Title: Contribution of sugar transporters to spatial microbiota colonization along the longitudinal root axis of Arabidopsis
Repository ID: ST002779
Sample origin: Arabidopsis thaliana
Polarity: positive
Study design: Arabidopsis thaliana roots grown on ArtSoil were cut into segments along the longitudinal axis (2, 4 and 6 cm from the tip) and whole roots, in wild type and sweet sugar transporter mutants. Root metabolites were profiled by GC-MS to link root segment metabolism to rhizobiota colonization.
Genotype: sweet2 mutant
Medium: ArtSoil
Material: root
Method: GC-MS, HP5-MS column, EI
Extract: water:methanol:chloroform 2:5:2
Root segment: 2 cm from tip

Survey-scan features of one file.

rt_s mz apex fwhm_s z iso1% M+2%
1244 340.0 1.4e3 1 - - -
1244 384.9 1.2e3 2 - - -
1244 477.0 1.0e3 2 1 36 -
1244 268.0 3.8e3 3 - - -
1244 535.0 1.2e3 2 1 51 -
1244 476.0 1.1e3 1 - - -
1245 319.1 1.0e3 2 - - -
1245 361.1 2.6e3 2 1 38 23
1246 95.0 1.3e3 2 - - -
1248 95.1 1.1e3 7 - - -
1251 204.0 2.9e3 2 - - -
1251 361.1 1.6e3 2 1 33 27
1256 361.1 1.6e3 2 - - -
1257 196.0 1.0e3 8 - - -
1259 156.0 3.1e3 3 - - -
1259 218.0 1.9e3 2 - - -
1259 187.7 1.1e3 2 - - -
1259 187.0 2.4e3 2 - - -
1259 529.1 2.1e3 2 1 46 -
1259 157.0 1.6e3 2 - - -
1259 310.9 1.1e3 2 - - -
1259 451.1 5.1e3 2 1 39 25
1259 373.0 2.5e3 2 1 38 -
1259 389.0 2.1e3 2 - - -
1259 467.1 2.0e3 1 1 44 21
1259 375.0 1.1e3 2 1 37 -
1259 468.1 1.0e3 2 1 42 -
1259 313.0 1.4e3 3 - - -
1259 390.0 1.2e3 2 - - -
1259 95.0 1.1e3 6 - - -
1259 179.9 1.1e3 2 - - -
1262 146.0 1.1e3 2 - - -
1263 204.0 2.5e3 2 - - -
1263 197.0 4.5e3 2 1 19 -
1263 259.0 1.1e3 2 - - -
1266 221.1 6.7e3 2 1 26 -
1266 369.1 2.0e3 2 - - -
1266 295.0 3.6e3 2 1 29 29
1266 370.0 9.9e2 2 - - -
1267 95.1 4.0e3 2 - - -
